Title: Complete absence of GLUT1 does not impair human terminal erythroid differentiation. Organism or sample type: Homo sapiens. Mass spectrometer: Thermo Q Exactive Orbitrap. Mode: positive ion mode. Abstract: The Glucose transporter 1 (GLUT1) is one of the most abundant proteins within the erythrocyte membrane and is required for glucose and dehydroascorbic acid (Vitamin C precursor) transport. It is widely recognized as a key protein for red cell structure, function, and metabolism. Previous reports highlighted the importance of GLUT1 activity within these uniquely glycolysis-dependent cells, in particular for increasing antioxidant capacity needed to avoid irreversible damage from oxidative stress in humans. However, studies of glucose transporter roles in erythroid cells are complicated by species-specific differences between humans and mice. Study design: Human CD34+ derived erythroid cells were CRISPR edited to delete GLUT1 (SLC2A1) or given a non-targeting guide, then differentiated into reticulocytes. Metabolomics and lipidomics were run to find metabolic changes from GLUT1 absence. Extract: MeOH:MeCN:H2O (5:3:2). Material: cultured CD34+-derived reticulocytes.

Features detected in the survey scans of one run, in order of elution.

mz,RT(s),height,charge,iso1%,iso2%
226.9542,248,4.2e4,-,-,-
187.9597,248,3.3e4,-,-,-
137.9228,248,3.2e4,-,-,-
80.9962,248,2.8e4,-,-,-
123.9486,248,2.5e4,-,-,-
97.9918,248,2.0e4,-,-,-
117.9351,248,1.2e5,-,-,-
149.9665,248,5.0e4,-,-,-
111.9488,248,2.3e4,-,-,-
81.9382,248,2.1e4,-,-,-
147.9449,248,2.1e4,-,-,-
162.0019,249,2.6e4,-,-,-
179.0925,249,4.1e4,-,-,-
153.1273,249,2.4e4,-,-,-
130.5334,249,2.0e4,-,-,-
177.0644,249,3.7e4,-,-,-
127.4721,249,2.9e4,-,-,-
129.9541,249,2.3e4,-,-,-
201.0082,249,2.2e4,-,-,-
136.0617,250,1.5e5,-,-,-
236.9384,250,9.3e4,-,-,-
100.9574,250,5.2e4,-,-,-
70.9587,250,4.2e4,-,-,-
211.9404,250,3.5e4,-,-,-
74.0332,250,3.2e4,-,-,-
97.0165,250,2.5e4,-,-,-
138.9720,250,2.2e4,-,-,-
148.0184,250,2.1e4,-,-,-
238.9273,250,2.0e4,-,-,-
114.9484,250,2.0e4,-,-,-
118.0654,250,1.7e4,-,-,-
159.9618,250,5.7e4,-,-,-
139.9986,250,2.6e4,-,-,-
98.0606,250,1.9e4,-,-,-
197.9923,251,1.6e4,-,-,-
116.9679,251,2.1e4,-,-,-
172.9906,252,2.4e4,-,-,-
131.9670,252,2.1e4,-,-,-
239.9054,252,1.7e4,-,-,-
606.9193,252,2.9e4,-,-,-
